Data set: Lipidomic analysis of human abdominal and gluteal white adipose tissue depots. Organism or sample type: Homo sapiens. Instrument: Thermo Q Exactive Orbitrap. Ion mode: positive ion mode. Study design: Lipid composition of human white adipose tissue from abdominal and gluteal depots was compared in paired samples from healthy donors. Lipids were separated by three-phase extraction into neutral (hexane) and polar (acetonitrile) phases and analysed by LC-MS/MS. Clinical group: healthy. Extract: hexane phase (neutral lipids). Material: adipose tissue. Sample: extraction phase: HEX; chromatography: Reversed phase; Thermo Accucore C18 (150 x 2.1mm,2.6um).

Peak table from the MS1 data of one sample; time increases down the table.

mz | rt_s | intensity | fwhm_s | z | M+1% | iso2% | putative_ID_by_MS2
825.6951 | 1165 | 2.1e7 | 16 | 1 | 61 | 16 | C51H94O6 [M+Na]+
521.4576 | 1165 | 6.7e6 | 26 | 1 | 43 | - | C33H61O4+
872.7711 | 1167 | 1.9e9 | 16 | 1 | 61 | 20 |
820.7406 | 1167 | 1.4e9 | 29 | 1 | 58 | 17 | TG 48:2, C51H94O6 [M+NH4]+
873.6849 | 1167 | 7.2e6 | 37 | - | - | - |
873.8634 | 1167 | 7.1e6 | 24 | - | - | - |
841.6672 | 1167 | 2.4e6 | 34 | 1 | 39 | - |
877.7831 | 1167 | 1.9e6 | 13 | - | - | - |
573.4888 | 1170 | 3.8e6 | 26 | 1 | 38 | - |
549.4889 | 1173 | 8.0e6 | 21 | 1 | 44 | - |
601.5195 | 1173 | 4.3e6 | 21 | 1 | 51 | - |
577.5203 | 1173 | 3.1e6 | 13 | - | - | - |
898.7862 | 1175 | 1.1e9 | 24 | 1 | 63 | 20 | TG 54:5, C57H100O6 [M+NH4]+
794.7248 | 1175 | 5.5e8 | 18 | 1 | 54 | 15 |
846.8236 | 1175 | 8.7e6 | 29 | 1 | 43 | - |
846.6235 | 1175 | 2.4e6 | 26 | - | - | - |
903.7423 | 1178 | 1.3e7 | 39 | 1 | 68 | 22 | C57H100O6 [M+Na]+
799.6785 | 1178 | 7.4e6 | 21 | 1 | 55 | - |
872.8855 | 1181 | 3.7e6 | 21 | - | - | - |
881.7610 | 1181 | 2.5e6 | 26 | - | - | - |
872.8606 | 1183 | 1.1e7 | 24 | - | - | - |
523.4735 | 1183 | 5.1e6 | 16 | 1 | 39 | - | C33H63O4+
599.5049 | 1183 | 2.3e6 | 21 | 1 | 47 | - |
874.6883 | 1183 | 2.3e6 | 16 | - | - | - |
768.7090 | 1186 | 1.7e8 | 13 | 1 | 54 | 15 |
948.8021 | 1186 | 8.2e7 | 16 | 1 | 69 | - |
872.6825 | 1186 | 1.1e7 | 44 | - | - | - |
773.6681 | 1186 | 3.0e6 | 13 | 1 | 63 | - |
495.4415 | 1186 | 2.4e6 | 26 | 1 | 47 | - |
974.8226 | 1188 | 3.3e6 | 21 | 1 | 72 | - | TG 60:9, C63H104O6 [M+NH4]+
877.7263 | 1191 | 3.1e7 | 24 | 1 | 62 | - |
910.7871 | 1191 | 1.3e7 | 26 | 1 | 65 | - | TG 55:6, C58H100O6 [M+NH4]+
872.7018 | 1191 | 1.1e7 | 21 | 1 | 62 | - |
893.7020 | 1191 | 4.1e6 | 24 | 1 | 57 | - |
855.7400 | 1191 | 3.4e6 | 24 | - | - | - |
922.7868 | 1196 | 4.6e8 | 13 | 1 | 66 | - |
927.7417 | 1196 | 1.1e7 | 13 | 1 | 70 | - |
806.7214 | 1196 | 2.7e6 | 18 | 1 | 63 | - | TG 47:2, C50H92O6 [M+NH4]+
886.7869 | 1199 | 3.0e8 | 18 | 1 | 61 | 20 | TG 53:4, C56H100O6 [M+NH4]+
782.7249 | 1199 | 3.1e7 | 13 | 1 | 55 | 16 | TG 45:0, C48H92O6 [M+NH4]+
834.6741 | 1199 | 4.2e6 | 16 | - | - | - |
834.7565 | 1201 | 6.0e8 | 16 | 1 | 58 | 18 | TG 49:2, C52H96O6 [M+NH4]+
839.7112 | 1201 | 1.6e7 | 18 | 1 | 56 | 19 |
891.7415 | 1201 | 6.8e6 | 21 | 1 | 66 | 25 |
896.7713 | 1204 | 8.4e7 | 13 | 1 | 62 | - | TG 54:6, C57H98O6 [M+NH4]+
901.7257 | 1204 | 2.6e6 | 10 | 1 | 63 | - | C57H98NaO6+
780.7079 | 1204 | 2.0e6 | 13 | 1 | 63 | - | TG 45:1, C48H90O6 [M+NH4]+
860.7718 | 1207 | 6.7e8 | 16 | 1 | 61 | 19 | TG 51:3, C54H98O6 [M+NH4]+
881.6991 | 1207 | 2.9e6 | 13 | 1 | 41 | - |
563.5046 | 1207 | 2.2e6 | 18 | 1 | 38 | - |
808.7407 | 1209 | 3.4e8 | 13 | 1 | 56 | 17 |
950.8177 | 1209 | 1.9e8 | 13 | 1 | 66 | 24 | TG 58:7, C61H104O6 [M+NH4]+
912.8026 | 1209 | 3.0e7 | 16 | 1 | 64 | 22 | TG 55:5, C58H102O6 [M+NH4]+
865.7266 | 1209 | 2.0e7 | 13 | 1 | 61 | 19 |
936.8021 | 1209 | 1.3e7 | 13 | 1 | 67 | - | TG 57:7, C60H102O6 [M+NH4]+
813.6957 | 1209 | 1.2e7 | 10 | 1 | 57 | 16 |
976.8324 | 1209 | 6.4e6 | 18 | 1 | 66 | 33 | TG 60:8, C63H106O6 [M+NH4]+
955.7729 | 1209 | 5.3e6 | 13 | 1 | 65 | 23 | C61H104O6 [M+Na]+
860.8413 | 1209 | 3.0e6 | 16 | - | - | - |
924.8025 | 1212 | 7.7e8 | 16 | 1 | 65 | 22 | TG 56:6, C59H102O6 [M+NH4]+
929.7571 | 1212 | 2.3e7 | 13 | 1 | 59 | 22 | C59H102O6 [M+Na]+
925.7088 | 1212 | 3.1e6 | 10 | - | - | - |
946.7345 | 1212 | 2.4e6 | 8 | 1 | 83 | - |
391.2851 | 1212 | 2.0e6 | 31 | - | - | - |
879.7415 | 1220 | 3.9e7 | 16 | 1 | 60 | 19 |
895.7161 | 1220 | 3.7e6 | 16 | 1 | 65 | 26 |
874.7880 | 1222 | 3.1e9 | 13 | 1 | 61 | 19 |
575.5046 | 1222 | 1.6e7 | 16 | 1 | 42 | - | C37H67O4+
857.7632 | 1222 | 3.1e6 | 39 | - | - | - |
603.5360 | 1225 | 7.1e6 | 18 | 1 | 41 | 11 | C39H71O4+
900.7091 | 1228 | 9.4e6 | 18 | 1 | 77 | - |
883.7743 | 1228 | 2.3e6 | 10 | - | - | - |
901.9245 | 1228 | 2.1e6 | 10 | - | - | - |
900.8021 | 1230 | 1.7e9 | 16 | 1 | 63 | 21 |
905.7573 | 1230 | 1.1e7 | 18 | 1 | 72 | - |
901.7310 | 1230 | 6.3e6 | 10 | - | - | - |
848.8392 | 1230 | 5.1e6 | 37 | - | - | - |
831.7417 | 1230 | 1.9e6 | 13 | - | - | - | C53H99O6+
848.7723 | 1233 | 1.8e9 | 16 | 1 | 59 | 18 | TG 50:2, C53H98O6 [M+NH4]+
549.4889 | 1233 | 1.0e7 | 29 | 1 | 36 | - | C35H65O4+
900.8755 | 1233 | 4.8e6 | 13 | 1 | 71 | - |
874.7873 | 1241 | 2.7e9 | 21 | 1 | 59 | 19 |
601.5202 | 1241 | 6.2e6 | 29 | 1 | 48 | - | C39H69O4+
822.7563 | 1243 | 9.8e8 | 18 | 1 | 57 | 17 | TG 48:1, C51H96O6 [M+NH4]+
874.7176 | 1243 | 2.1e7 | 18 | 1 | 66 | 20 |
874.6993 | 1243 | 2.0e7 | 18 | 1 | 63 | 20 |
577.5204 | 1243 | 6.5e6 | 26 | 1 | 48 | - |
874.6487 | 1243 | 3.6e6 | 29 | 1 | 74 | - |
858.7641 | 1243 | 3.0e6 | 18 | - | - | - |
879.7413 | 1246 | 2.1e7 | 31 | 1 | 65 | - | C55H100O6 [M+Na]+
827.7107 | 1246 | 9.9e6 | 26 | 1 | 61 | 17 | C51H96O6 [M+Na]+
822.8375 | 1246 | 5.0e6 | 16 | - | - | - |
874.9263 | 1246 | 2.8e6 | 18 | 1 | 56 | - |
976.8335 | 1246 | 2.2e6 | 18 | 1 | 66 | - | TG 60:8, C63H106O6 [M+NH4]+
853.7268 | 1251 | 1.6e7 | 21 | 1 | 63 | 21 | C53H98O6 [M+Na]+
849.8418 | 1251 | 3.1e6 | 37 | - | - | - |
551.5047 | 1254 | 5.8e6 | 16 | 1 | 39 | - | C35H67O4+
938.8162 | 1254 | 3.2e6 | 21 | 1 | 85 | - | TG 57:6, C60H104O6 [M+NH4]+
888.8022 | 1256 | 4.5e8 | 29 | 1 | 61 | 20 | TG 53:3, C56H102O6 [M+NH4]+
796.7404 | 1256 | 3.9e8 | 16 | 1 | 53 | 16 | TG 46:0, C49H94O6 [M+NH4]+
952.8328 | 1256 | 6.0e7 | 31 | 1 | 70 | 23 | TG 58:6, C61H106O6 [M+NH4]+
886.7863 | 1256 | 8.6e6 | 21 | 1 | 65 | - | TG 53:4, C56H100O6 [M+NH4]+
523.4729 | 1256 | 8.2e6 | 24 | 1 | 34 | 6 | C33H63O4+
801.6954 | 1256 | 7.5e6 | 16 | 1 | 54 | 15 | C49H94NaO6+
912.8013 | 1256 | 5.2e6 | 24 | 1 | 68 | - | TG 55:5, C58H102O6 [M+NH4]+
856.7763 | 1256 | 2.4e6 | 21 | 1 | 64 | - |
834.7554 | 1259 | 9.6e6 | 18 | 1 | 66 | - | TG 49:2, C52H96O6 [M+NH4]+
914.8175 | 1262 | 6.7e7 | 24 | 1 | 57 | 23 | TG 55:4, C58H104O6 [M+NH4]+
950.8178 | 1262 | 3.9e7 | 16 | 1 | 68 | - |
807.7650 | 1262 | 1.9e6 | 24 | - | - | - |
862.7874 | 1264 | 1.1e9 | 16 | 1 | 59 | 19 | TG 51:2, C54H100O6 [M+NH4]+
926.8178 | 1264 | 2.3e8 | 16 | 1 | 67 | - | TG 56:5, C59H104O6 [M+NH4]+
931.7734 | 1264 | 5.9e6 | 16 | 1 | 68 | 19 | C59H104O6 [M+Na]+
563.5044 | 1264 | 5.2e6 | 24 | 1 | 49 | - | C36H67O4+
589.5200 | 1264 | 2.7e6 | 24 | 1 | 40 | - |
810.7563 | 1267 | 7.7e7 | 13 | 1 | 52 | 16 |
867.7421 | 1267 | 3.1e7 | 16 | 1 | 61 | 17 |
860.7716 | 1267 | 1.6e7 | 13 | 1 | 63 | - | TG 51:3, C54H98O6 [M+NH4]+
978.8489 | 1267 | 7.9e6 | 24 | 1 | 64 | 26 | TG 60:7, C63H108O6 [M+NH4]+
862.7188 | 1267 | 6.0e6 | 13 | 1 | 64 | - |
832.7775 | 1267 | 3.3e6 | 24 | 1 | 64 | - | C53H98O5 [M+NH4]+
883.7162 | 1267 | 2.7e6 | 16 | 1 | 66 | 21 | C54H100KO6+
935.7296 | 1267 | 2.1e6 | 13 | 1 | 69 | 17 |
808.7397 | 1269 | 5.8e6 | 13 | 1 | 50 | - |
780.7455 | 1269 | 2.6e6 | 16 | 1 | 47 | - | C49H94O5 [M+NH4]+
815.7117 | 1269 | 2.3e6 | 13 | 1 | 63 | - |
934.8219 | 1269 | 2.1e6 | 13 | 1 | 77 | 40 | C61H108NO5+
924.8019 | 1272 | 2.9e7 | 13 | 1 | 65 | - | TG 56:6, C59H102O6 [M+NH4]+
893.7573 | 1272 | 1.2e7 | 24 | 1 | 71 | 22 | C56H102NaO6+
892.8162 | 1272 | 3.8e6 | 26 | - | - | - |
846.7563 | 1272 | 3.1e6 | 34 | - | - | - | TG 50:3, C53H96O6 [M+NH4]+
806.7610 | 1272 | 2.8e6 | 24 | - | - | - | C51H96O5 [M+NH4]+
889.7146 | 1272 | 1.9e6 | 21 | - | - | - |
836.7722 | 1275 | 7.2e8 | 13 | 1 | 59 | 17 | TG 49:1, C52H98O6 [M+NH4]+
841.7272 | 1275 | 2.0e7 | 13 | 1 | 63 | 21 | C52H98O6 [M+Na]+
940.8336 | 1275 | 1.0e7 | 13 | 1 | 63 | 26 | TG 57:5, C60H106O6 [M+NH4]+
537.4889 | 1275 | 3.4e6 | 13 | 1 | 30 | - | C34H65O4+
909.8138 | 1275 | 3.4e6 | 16 | - | - | - |
857.7021 | 1275 | 2.0e6 | 8 | - | - | - |
907.7725 | 1280 | 3.9e7 | 16 | 1 | 56 | 22 | C57H104O6 [M+Na]+
923.7506 | 1280 | 3.9e6 | 16 | 1 | 53 | 24 | C57H104KO6+
902.8193 | 1282 | 3.1e9 | 16 | 1 | 63 | 21 | TG 54:3, C57H104O6 [M+NH4]+
902.9130 | 1285 | 2.3e7 | 16 | 1 | 53 | 20 |
603.5359 | 1285 | 1.9e7 | 29 | 1 | 39 | 10 | C39H71O4+
902.9392 | 1285 | 9.4e6 | 13 | - | - | - |
902.9651 | 1285 | 4.5e6 | 13 | - | - | - |
885.7974 | 1285 | 3.2e6 | 16 | 1 | 63 | 44 | C57H104O6 [M+H]+
903.6742 | 1285 | 2.1e6 | 11 | - | - | - |
928.8324 | 1288 | 1.1e8 | 16 | 1 | 65 | 25 | TG 56:4, C59H106O6 [M+NH4]+
876.8929 | 1296 | 1.9e7 | 18 | 1 | 54 | 19 |
876.7330 | 1296 | 1.7e7 | 18 | 1 | 54 | 24 |
876.9182 | 1296 | 6.7e6 | 18 | 1 | 49 | 18 |
876.9431 | 1296 | 4.2e6 | 18 | - | - | - |
859.7762 | 1296 | 3.6e6 | 16 | - | - | - | C55H102O6 [M+H]+
876.6398 | 1296 | 2.4e6 | 13 | 3 | 92 | - |
876.8039 | 1298 | 2.9e9 | 18 | 1 | 60 | 19 | TG 52:2, C55H102O6 [M+NH4]+
897.7302 | 1298 | 2.3e6 | 16 | - | - | - |
902.7452 | 1304 | 3.1e6 | 13 | - | - | - |
952.8344 | 1304 | 2.4e6 | 16 | - | - | - | TG 58:6, C61H106O6 [M+NH4]+
910.8229 | 1304 | 2.0e6 | 39 | 1 | 76 | - |
577.5202 | 1306 | 2.1e7 | 32 | 1 | 43 | - | C37H69O4+
858.7921 | 1306 | 3.5e6 | 31 | - | - | - |
850.7881 | 1309 | 1.9e9 | 18 | 1 | 59 | 18 |
871.7164 | 1311 | 2.6e6 | 21 | 1 | 58 | 18 |
855.7425 | 1314 | 2.3e7 | 24 | 1 | 63 | 20 |
888.8016 | 1314 | 1.4e7 | 18 | 1 | 68 | - | TG 53:3, C56H102O6 [M+NH4]+
806.7609 | 1314 | 2.1e6 | 21 | 1 | 49 | - | C51H96O5 [M+NH4]+
881.7575 | 1317 | 2.3e7 | 42 | 1 | 61 | 20 | C55H102O6 [M+Na]+
884.8071 | 1317 | 5.2e6 | 16 | 1 | 76 | - |
575.5044 | 1317 | 2.7e6 | 13 | 1 | 37 | - | C37H67O4+
832.7772 | 1319 | 5.1e6 | 16 | 1 | 54 | - | C53H102NO5+
579.5357 | 1319 | 2.2e6 | 16 | 1 | 44 | - |
824.7722 | 1322 | 6.1e8 | 16 | 1 | 57 | 17 |
551.5046 | 1322 | 1.2e7 | 29 | 1 | 36 | - | C35H67O4+
523.4734 | 1322 | 2.4e6 | 13 | - | - | - | C33H63O4+
978.8504 | 1322 | 2.2e6 | 16 | 1 | 53 | - | C63H112NO6+
862.7870 | 1325 | 5.5e7 | 16 | 1 | 58 | - |
829.7270 | 1325 | 1.7e7 | 18 | 1 | 51 | 17 |
834.7926 | 1325 | 9.8e6 | 29 | 1 | 58 | 20 | C53H100O5 [M+NH4]+
914.8177 | 1325 | 4.9e6 | 16 | 1 | 51 | - | TG 55:4, C58H104O6 [M+NH4]+
824.8532 | 1325 | 4.1e6 | 16 | 1 | 47 | - |
824.7073 | 1325 | 2.9e6 | 13 | - | - | - |
954.8492 | 1327 | 3.7e7 | 13 | 1 | 68 | - | TG 58:5, C61H108O6 [M+NH4]+
942.8482 | 1327 | 5.2e6 | 39 | 1 | 69 | - | TG 57:4, C60H108O6 [M+NH4]+
890.8183 | 1330 | 7.0e8 | 16 | 1 | 62 | 20 | TG 53:2, C56H104O6 [M+NH4]+
895.7731 | 1330 | 2.4e7 | 13 | 1 | 59 | 19 | C56H104O6 [M+Na]+
860.8084 | 1330 | 9.3e6 | 16 | 1 | 55 | - |
591.5361 | 1330 | 2.9e6 | 26 | 1 | 42 | - | C38H71O4+
911.7495 | 1330 | 2.3e6 | 16 | 1 | 59 | 30 |
963.7603 | 1330 | 2.1e6 | 13 | 1 | 83 | - |
838.7874 | 1332 | 1.1e8 | 13 | 1 | 59 | 16 | TG 49:0, C52H100O6 [M+NH4]+
916.8336 | 1332 | 1.0e8 | 29 | 1 | 63 | 24 | TG 55:3, C58H106O6 [M+NH4]+
874.7868 | 1332 | 1.0e7 | 42 | 1 | 58 | - |
843.7432 | 1332 | 4.8e6 | 13 | 1 | 61 | 17 |
980.8636 | 1332 | 4.8e6 | 24 | 1 | 69 | - | TG 60:6, C63H110O6 [M+NH4]+
921.7889 | 1332 | 3.7e6 | 18 | 1 | 77 | 24 |
822.7551 | 1332 | 3.0e6 | 45 | 1 | 53 | - | TG 48:1, C51H96O6 [M+NH4]+
846.7928 | 1332 | 2.3e6 | 16 | 1 | 66 | - | C54H104NO5+
808.7772 | 1335 | 1.2e7 | 16 | 1 | 59 | 19 | C51H98O5 [M+NH4]+
848.7720 | 1335 | 6.4e6 | 47 | 1 | 60 | - | TG 50:2, C53H98O6 [M+NH4]+
952.8327 | 1335 | 5.6e6 | 10 | 1 | 80 | - | C61H106O6 [M+NH4]+
869.7581 | 1338 | 1.8e7 | 16 | 1 | 60 | 19 | C54H102O6 [M+Na]+
836.7712 | 1338 | 1.8e7 | 13 | 1 | 59 | - | TG 49:1, C52H98O6 [M+NH4]+
565.5206 | 1338 | 1.9e6 | 31 | 1 | 38 | - | C36H69O4+
864.8032 | 1340 | 4.4e8 | 16 | 1 | 60 | 19 | TG 51:1, C54H102O6 [M+NH4]+
930.7738 | 1340 | 4.7e6 | 16 | 1 | 75 | - |
930.8498 | 1343 | 1.1e9 | 16 | 1 | 65 | 23 |
935.8034 | 1343 | 3.7e7 | 16 | 1 | 68 | 21 |
951.7774 | 1343 | 4.0e6 | 16 | 1 | 62 | 30 |
1003.7941 | 1343 | 3.5e6 | 16 | 1 | 51 | 25 |
956.8641 | 1346 | 6.8e7 | 16 | 1 | 67 | 27 | TG 58:4, C61H110O6 [M+NH4]+
961.8218 | 1346 | 2.3e6 | 16 | 1 | 74 | 18 | C61H110NaO6+
982.8780 | 1348 | 5.8e6 | 18 | 1 | 63 | 26 | TG 60:5, C63H112O6 [M+NH4]+
631.5676 | 1348 | 3.1e6 | 21 | 1 | 46 | 13 | C41H75O4+
912.8358 | 1348 | 2.8e6 | 13 | 1 | 47 | - |
782.7594 | 1348 | 2.7e6 | 13 | 1 | 54 | - | C49H96O5 [M+NH4]+
886.8259 | 1351 | 5.5e6 | 13 | - | - | - | C57H108NO5+
925.7617 | 1353 | 4.3e6 | 24 | 1 | 61 | - | C57H106KO6+
977.7787 | 1353 | 3.7e6 | 24 | 1 | 70 | 24 |
909.7884 | 1356 | 4.9e7 | 24 | 1 | 63 | 20 | C57H106O6 [M+Na]+
904.6886 | 1356 | 3.1e6 | 13 | 1 | 75 | - |
904.8354 | 1359 | 2.6e9 | 18 | 1 | 62 | 21 | TG 54:2, C57H106O6 [M+NH4]+
605.5519 | 1359 | 1.2e7 | 29 | 1 | 46 | - | C39H73O4+
603.5363 | 1359 | 6.6e6 | 18 | 1 | 54 | - | C39H71O4+
887.8062 | 1359 | 3.2e6 | 11 | - | - | - | C57H106O6 [M+H]+
904.9088 | 1361 | 9.4e6 | 24 | 1 | 49 | - |
860.8095 | 1364 | 1.4e7 | 13 | 1 | 60 | - |
889.8430 | 1369 | 3.5e6 | 13 | - | - | - |
887.8282 | 1369 | 2.1e6 | 11 | - | - | - |
878.8197 | 1372 | 2.1e9 | 18 | 1 | 61 | 19 | TG 52:1, C55H104O6 [M+NH4]+
577.5204 | 1372 | 1.1e7 | 18 | 1 | 37 | - | C37H69O4+
899.7460 | 1372 | 3.9e6 | 24 | 1 | 59 | 26 | C55H104KO6+
883.7733 | 1374 | 4.9e7 | 24 | 1 | 58 | 19 | C55H104O6 [M+Na]+
970.8818 | 1374 | 2.0e6 | 45 | 1 | 60 | - | TG 59:4, C62H112O6 [M+NH4]+
834.7921 | 1377 | 9.0e6 | 16 | 1 | 54 | - | C53H100O5 [M+NH4]+
951.7584 | 1377 | 3.4e6 | 21 | 1 | 65 | 20 |
916.8322 | 1380 | 9.7e6 | 18 | 1 | 62 | - | TG 55:3, C58H106O6 [M+NH4]+
912.8374 | 1380 | 2.6e6 | 16 | 1 | 66 | - |
862.8243 | 1385 | 2.7e7 | 16 | 1 | 58 | 19 |
982.8800 | 1385 | 2.9e6 | 34 | 1 | 80 | - | TG 60:5, C63H112O6 [M+NH4]+
852.8722 | 1385 | 2.6e6 | 13 | 1 | 53 | - |
852.8038 | 1388 | 6.3e8 | 13 | 1 | 59 | 18 |
857.7583 | 1388 | 3.1e7 | 16 | 1 | 59 | 18 |
890.8175 | 1388 | 2.5e7 | 16 | 1 | 64 | - | TG 53:2, C56H104O6 [M+NH4]+
579.5362 | 1388 | 6.8e6 | 29 | 1 | 39 | 10 | C37H71O4+
551.5048 | 1388 | 4.5e6 | 13 | 1 | 39 | 8 | C35H67O4+
873.7321 | 1388 | 2.8e6 | 16 | 1 | 72 | 24 |
925.7467 | 1388 | 2.7e6 | 10 | 1 | 61 | 27 |
918.8492 | 1390 | 1.4e8 | 16 | 1 | 64 | 23 | TG 55:2, C58H108O6 [M+NH4]+
923.8048 | 1390 | 7.2e6 | 21 | 1 | 61 | 21 |
808.7773 | 1390 | 2.6e6 | 13 | 1 | 64 | - |
888.8389 | 1393 | 5.7e6 | 18 | - | - | - | C57H110NO5+
866.8189 | 1396 | 6.4e7 | 13 | 1 | 62 | 18 |
944.8645 | 1396 | 1.4e7 | 37 | 1 | 65 | - | TG 57:3, C60H110O6 [M+NH4]+
563.5411 | 1396 | 1.9e6 | 26 | 1 | 45 | - |
958.8811 | 1398 | 1.9e8 | 18 | 1 | 68 | 25 | TG 58:3, C61H112O6 [M+NH4]+
836.8088 | 1398 | 3.0e7 | 16 | 1 | 62 | 18 | C53H102O5 [M+NH4]+
963.8358 | 1398 | 1.3e7 | 18 | 1 | 67 | 26 | C61H112NaO6+
871.7741 | 1398 | 4.5e6 | 16 | 1 | 85 | 38 |
841.7640 | 1398 | 2.9e6 | 16 | 1 | 58 | 25 |
984.8965 | 1401 | 4.1e7 | 16 | 1 | 73 | 26 | TG 60:4, C63H114O6 [M+NH4]+
900.8025 | 1401 | 4.1e6 | 53 | - | - | - |
989.8518 | 1401 | 2.9e6 | 18 | 1 | 69 | 23 | C63H114O6 [M+Na]+
892.8346 | 1403 | 2.2e8 | 13 | 1 | 62 | 20 | TG 53:1, C56H106O6 [M+NH4]+
864.8025 | 1403 | 1.8e7 | 16 | 1 | 60 | - | TG 51:1, C54H102O6 [M+NH4]+
897.7894 | 1403 | 1.8e7 | 13 | 1 | 66 | 21 | C56H106O6 [M+Na]+
1010.9122 | 1403 | 2.6e6 | 21 | 1 | 62 | 35 | TG 62:5, C65H116O6 [M+NH4]+
914.8563 | 1403 | 2.3e6 | 32 | 1 | 63 | - |
940.8698 | 1406 | 2.0e6 | 13 | 1 | 58 | - |
810.7919 | 1411 | 7.1e6 | 13 | 1 | 55 | 17 |
932.7902 | 1414 | 4.0e6 | 16 | 1 | 69 | - |
932.8666 | 1417 | 6.5e8 | 18 | 1 | 64 | 23 | TG 56:2, C59H110O6 [M+NH4]+
937.8199 | 1417 | 4.8e7 | 18 | 1 | 63 | 22 |
874.7876 | 1417 | 9.3e6 | 171 | - | - | - |
848.7719 | 1417 | 7.0e6 | 187 | - | - | - | TG 50:2, C53H98O6 [M+NH4]+
953.7942 | 1417 | 4.7e6 | 24 | 1 | 66 | 31 |
1005.8093 | 1417 | 3.3e6 | 18 | 1 | 71 | 24 |
846.7564 | 1417 | 2.6e6 | 53 | 1 | 61 | - | TG 50:3, C53H96O6 [M+NH4]+
901.8060 | 1417 | 2.5e6 | 55 | - | - | - |
932.9443 | 1419 | 3.0e6 | 18 | 1 | 56 | - |
972.8958 | 1424 | 1.1e7 | 16 | 1 | 66 | - | TG 59:3, C62H114O6 [M+NH4]+
888.8405 | 1424 | 9.3e6 | 13 | 1 | 57 | - |
916.8711 | 1424 | 3.6e6 | 16 | 1 | 64 | - |
942.8857 | 1424 | 2.0e6 | 16 | 1 | 76 | - |
998.9121 | 1427 | 2.1e6 | 16 | 1 | 78 | - | TG 61:4, C64H116O6 [M+NH4]+
911.8044 | 1430 | 5.4e7 | 21 | 1 | 64 | 19 |
906.7778 | 1430 | 5.5e6 | 13 | 1 | 59 | - |
927.7783 | 1430 | 5.2e6 | 24 | 1 | 61 | 26 | C57H108KO6+
979.7918 | 1430 | 5.0e6 | 16 | 1 | 59 | 21 |
906.9715 | 1430 | 2.2e6 | 16 | 1 | 53 | - |
906.8510 | 1432 | 9.8e8 | 16 | 1 | 63 | 21 | TG 54:1, C57H108O6 [M+NH4]+
605.5517 | 1432 | 6.6e6 | 16 | 1 | 42 | - |
607.5674 | 1432 | 2.2e6 | 29 | 1 | 43 | - |
862.8245 | 1438 | 6.9e6 | 16 | 1 | 58 | - |
890.8558 | 1443 | 1.5e7 | 13 | 1 | 58 | 18 |
895.8105 | 1443 | 2.3e6 | 13 | 1 | 71 | 17 |
946.8807 | 1446 | 3.3e7 | 19 | 1 | 66 | 25 | TG 57:2, C60H112O6 [M+NH4]+
951.8359 | 1446 | 3.5e6 | 16 | 1 | 66 | 22 |
880.8353 | 1448 | 2.6e8 | 13 | 1 | 61 | 19 | TG 52:0, C55H106O6 [M+NH4]+
918.8479 | 1448 | 5.1e6 | 21 | 1 | 64 | - | TG 55:2, C58H108O6 [M+NH4]+
986.9126 | 1451 | 8.1e7 | 16 | 1 | 69 | 26 | TG 60:3, C63H116O6 [M+NH4]+
885.7896 | 1451 | 3.0e7 | 16 | 1 | 61 | 20 | C55H106O6 [M+Na]+
991.8677 | 1451 | 9.3e6 | 21 | 1 | 69 | 25 | C63H116NaO6+
1012.9278 | 1451 | 9.0e6 | 18 | 1 | 71 | 35 | TG 62:4, C65H118O6 [M+NH4]+
901.7631 | 1451 | 3.1e6 | 16 | 1 | 60 | 25 |
579.5359 | 1451 | 2.9e6 | 13 | 1 | 40 | - | C37H71O4+
894.8497 | 1456 | 1.7e7 | 16 | 1 | 62 | 19 | TG 53:0, C56H108O6 [M+NH4]+
864.8407 | 1456 | 1.4e7 | 13 | 1 | 60 | 19 |
899.8049 | 1456 | 2.7e6 | 18 | - | - | - |
942.8869 | 1456 | 2.6e6 | 16 | 1 | 72 | - | C61H116NO5+
920.8660 | 1459 | 4.7e7 | 16 | 1 | 66 | 21 | TG 55:1, C58H110O6 [M+NH4]+
925.8213 | 1459 | 8.2e6 | 13 | 1 | 70 | 21 | C58H110NaO6+
869.7958 | 1459 | 3.8e6 | 13 | 1 | 63 | 18 |
892.8338 | 1464 | 6.4e6 | 13 | 1 | 62 | - | TG 53:1, C56H106O6 [M+NH4]+
960.8970 | 1470 | 1.6e8 | 19 | 1 | 67 | 24 | TG 58:2, C61H114O6 [M+NH4]+
965.8512 | 1470 | 3.0e7 | 21 | 1 | 67 | 24 | C61H114O6 [M+Na]+
981.8248 | 1470 | 3.9e6 | 21 | 1 | 69 | 28 |
944.9018 | 1475 | 5.1e6 | 19 | 1 | 68 | 16 |
1000.9261 | 1475 | 4.4e6 | 19 | 1 | 73 | 28 | TG 61:3, C64H118O6 [M+NH4]+
838.8230 | 1475 | 3.6e6 | 13 | 1 | 57 | 21 | C53H108NO5+
916.8712 | 1477 | 2.4e6 | 21 | 1 | 68 | - |
934.8821 | 1485 | 1.7e8 | 16 | 1 | 65 | 23 |
939.8363 | 1485 | 3.1e7 | 19 | 1 | 65 | 23 |
955.8096 | 1485 | 4.0e6 | 19 | 1 | 65 | 26 |
974.9123 | 1496 | 1.4e7 | 16 | 1 | 68 | 24 | TG 59:2, C62H116O6 [M+NH4]+
979.8676 | 1496 | 4.3e6 | 14 | 1 | 70 | 24 |
1014.9433 | 1499 | 1.2e7 | 16 | 1 | 73 | 27 | TG 62:3, C65H120O6 [M+NH4]+
918.8869 | 1499 | 4.2e6 | 27 | 1 | 68 | 21 |
923.8416 | 1499 | 2.0e6 | 19 | 1 | 67 | 23 |
1019.8983 | 1502 | 3.5e6 | 16 | 1 | 73 | 26 |
908.8654 | 1507 | 4.6e7 | 17 | 1 | 63 | 21 | TG 54:0, C57H110O6 [M+NH4]+
913.8204 | 1507 | 1.4e7 | 17 | 1 | 63 | 21 | C57H110NaO6+
922.8808 | 1510 | 1.9e6 | 41 | 1 | 70 | 21 | TG 55:0, C58H112O6 [M+NH4]+
948.8965 | 1513 | 1.1e7 | 16 | 1 | 66 | 23 | TG 57:1, C60H114O6 [M+NH4]+
953.8518 | 1513 | 3.4e6 | 16 | 1 | 68 | 23 |
892.8709 | 1513 | 3.0e6 | 16 | 1 | 61 | 19 |
988.9284 | 1524 | 6.7e7 | 14 | 1 | 69 | 25 | TG 60:2, C63H118O6 [M+NH4]+
993.8828 | 1524 | 2.0e7 | 16 | 1 | 70 | 25 | C63H118O6 [M+Na]+
1009.8564 | 1524 | 2.6e6 | 16 | 1 | 70 | 29 |
972.9344 | 1526 | 2.3e6 | 16 | 1 | 67 | 19 |
962.9133 | 1537 | 4.2e7 | 16 | 1 | 67 | 24 | TG 58:1, C61H116O6 [M+NH4]+
967.8682 | 1537 | 1.4e7 | 16 | 1 | 68 | 23 | C61H116NaO6+
1002.9446 | 1548 | 5.2e6 | 16 | 1 | 71 | 27 | TG 61:2, C64H120O6 [M+NH4]+
1007.9000 | 1548 | 1.9e6 | 16 | 1 | 72 | 25 |
946.9188 | 1551 | 2.8e6 | 24 | 1 | 63 | 23 |
936.8979 | 1562 | 4.9e6 | 25 | 1 | 63 | 23 |
976.9293 | 1562 | 4.4e6 | 16 | 1 | 65 | 24 | TG 59:1, C62H118O6 [M+NH4]+
941.8536 | 1562 | 2.1e6 | 22 | 1 | 67 | 21 |
1016.9610 | 1570 | 1.0e7 | 17 | 1 | 73 | 27 | TG 62:2, C65H122O6 [M+NH4]+
1021.9162 | 1570 | 4.2e6 | 17 | 1 | 72 | 27 | C65H122NaO6+
990.9452 | 1586 | 1.1e7 | 16 | 1 | 70 | 25 | TG 60:1, C63H120O6 [M+NH4]+
995.9004 | 1586 | 4.6e6 | 16 | 1 | 70 | 24 | C63H120NaO6+
1044.9924 | 1611 | 2.3e6 | 13 | 1 | 72 | 29 | C67H130NO6+
881.7587 | 1622 | 2.2e6 | 406 | 1 | 55 | - | C55H102O6 [M+Na]+
1018.9762 | 1625 | 2.8e6 | 13 | 1 | 73 | 27 | TG 62:1, C65H124O6 [M+NH4]+
392.2885 | 1630 | 2.3e6 | 520 | - | - | - |
391.2851 | 1663 | 8.6e6 | 520 | - | - | - |
413.2672 | 1932 | 8.1e6 | 451 | - | - | - |
414.2706 | 1942 | 2.2e6 | 448 | 1 | 16 | - |
301.1417 | 1953 | 2.1e6 | 434 | 1 | 19 | - |
430.9146 | 1958 | 2.4e7 | 11 | 1 | 7 | 2 |
362.9268 | 1958 | 1.7e7 | 11 | 1 | 6 | 2 |
498.9022 | 1958 | 1.6e7 | 11 | 1 | 8 | 3 |
566.8898 | 1958 | 1.3e7 | 11 | 1 | 9 | 3 |
634.8772 | 1958 | 1.1e7 | 11 | 1 | 10 | 4 |
702.8646 | 1958 | 9.2e6 | 11 | 1 | 12 | 4 |
770.8521 | 1958 | 7.7e6 | 11 | 1 | 12 | 4 |
838.8397 | 1958 | 6.2e6 | 11 | 1 | 15 | - |
906.8269 | 1958 | 4.6e6 | 11 | 1 | 14 | - |
974.8147 | 1958 | 3.4e6 | 11 | 1 | 14 | - |
294.9394 | 1958 | 3.1e6 | 11 | - | - | - |
1042.8026 | 1958 | 2.5e6 | 11 | - | - | - |
